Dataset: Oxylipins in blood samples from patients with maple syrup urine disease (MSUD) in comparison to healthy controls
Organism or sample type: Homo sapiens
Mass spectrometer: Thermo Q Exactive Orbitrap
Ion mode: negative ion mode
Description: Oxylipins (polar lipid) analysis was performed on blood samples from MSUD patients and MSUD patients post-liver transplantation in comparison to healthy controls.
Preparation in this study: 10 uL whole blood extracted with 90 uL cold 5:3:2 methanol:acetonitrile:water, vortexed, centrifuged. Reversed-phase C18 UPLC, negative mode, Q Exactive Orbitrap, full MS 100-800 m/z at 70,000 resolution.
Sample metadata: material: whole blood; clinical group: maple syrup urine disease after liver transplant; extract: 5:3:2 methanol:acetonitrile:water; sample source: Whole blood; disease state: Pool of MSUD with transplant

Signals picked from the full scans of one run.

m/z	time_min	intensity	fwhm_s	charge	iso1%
470.580	0.69	2.7e5	3	-	-
520.550	0.69	2.6e5	2	-	-
404.633	0.69	2.6e5	2	-	-
544.513	0.69	2.6e5	2	-	-
168.027	0.69	2.6e5	8	-	-
452.656	0.69	2.6e5	3	-	-
436.682	0.69	2.6e5	4	-	-
380.673	0.69	2.6e5	2	-	-
618.445	0.69	2.6e5	2	-	-
370.778	0.69	2.6e5	2	-	-
484.557	0.69	2.5e5	2	-	-
438.632	0.69	2.4e5	2	-	-
338.689	0.69	2.4e5	2	-	-
556.492	0.69	2.3e5	2	-	-
692.378	0.69	2.3e5	2	-	-
364.746	0.69	2.2e5	4	-	-
419.963	0.69	2.2e5	5	-	-
646.650	0.69	2.2e5	2	-	-
354.804	0.69	2.1e5	2	-	-
400.705	0.69	2.1e5	3	-	-
342.735	0.69	2.0e5	2	-	-
746.342	0.69	2.0e5	2	-	-
221.975	0.69	2.0e5	3	-	-
438.679	0.69	2.0e5	3	-	-
718.388	0.69	2.0e5	1	-	-
662.427	0.69	2.0e5	2	-	-
329.831	0.69	1.9e5	3	-	-
394.697	0.69	1.9e5	5	-	-
646.453	0.69	1.8e5	2	-	-
403.988	0.69	1.7e5	3	-	-
224.061	0.70	4.8e5	7	-	-
566.528	0.70	4.6e5	2	-	-
154.880	0.70	4.5e5	4	-	-
185.993	0.70	4.4e5	7	-	-
676.404	0.70	4.4e5	2	-	-
166.050	0.70	4.2e5	4	-	-
490.599	0.70	4.0e5	2	-	-
276.077	0.70	3.9e5	3	-	-
308.099	0.70	3.9e5	5	-	-
638.464	0.70	3.9e5	2	-	-
362.749	0.70	3.8e5	5	-	-
376.726	0.70	3.7e5	5	-	-
644.456	0.70	3.5e5	2	-	-
304.791	0.70	3.4e5	6	-	-
512.564	0.70	3.4e5	2	-	-
199.936	0.70	3.3e5	5	-	-
716.391	0.70	3.3e5	2	-	-
564.530	0.70	3.2e5	2	-	-
212.839	0.70	3.2e5	3	-	-
266.806	0.70	3.0e5	5	-	-
714.394	0.70	2.8e5	2	-	-
430.643	0.70	2.8e5	3	-	-
274.989	0.70	2.7e5	2	-	-
257.934	0.70	2.7e5	5	-	-
570.523	0.70	2.7e5	2	-	-
396.647	0.70	2.7e5	3	-	-
253.999	0.70	2.6e5	5	-	-
206.001	0.70	2.6e5	4	-	-
360.752	0.70	2.5e5	5	-	-
612.453	0.70	2.4e5	2	-	-
416.667	0.70	2.4e5	2	-	-
348.921	0.70	2.3e5	4	-	-
286.820	0.70	2.2e5	5	-	-
475.924	0.70	2.2e5	4	-	-
166.038	0.70	2.1e5	3	-	-
434.685	0.70	2.0e5	2	-	-
114.893	0.70	2.0e5	3	-	-
317.891	0.70	2.0e5	3	-	-
183.035	0.70	1.6e5	3	-	-
628.481	0.70	1.6e5	2	-	-
173.092	0.70	1.6e5	2	-	-
290.963	0.70	4.4e5	4	-	-
224.979	0.70	4.2e5	4	-	-
189.988	0.70	3.9e5	6	-	-
364.895	0.70	3.9e5	4	-	-
277.051	0.70	3.8e5	5	-	-
183.962	0.70	3.5e5	6	-	-
366.109	0.70	3.2e5	3	-	-
219.045	0.70	2.7e5	5	-	-
418.664	0.70	2.7e5	2	-	-
320.062	0.70	2.6e5	7	-	-
366.892	0.70	2.3e5	2	-	-
201.124	0.70	2.3e5	3	-	-
217.018	0.70	2.2e5	5	-	-
210.065	0.70	2.2e5	5	-	-
630.675	0.70	1.9e5	2	-	-
306.788	0.70	1.7e5	4	-	-
117.018	0.71	5.2e5	4	-	-
243.062	0.71	4.7e5	7	-	-
218.103	0.71	4.4e5	3	-	-
219.978	0.71	4.3e5	6	-	-
204.994	0.71	3.8e5	4	-	-
226.996	0.71	3.1e5	5	-	-
181.050	0.71	2.7e5	4	-	-
331.828	0.71	2.6e5	2	-	-
389.787	0.71	2.4e5	4	-	-
281.036	0.71	2.4e5	4	-	-
346.924	0.71	2.4e5	3	-	-
116.034	0.71	2.3e5	2	-	-
205.962	0.71	2.1e5	5	-	-
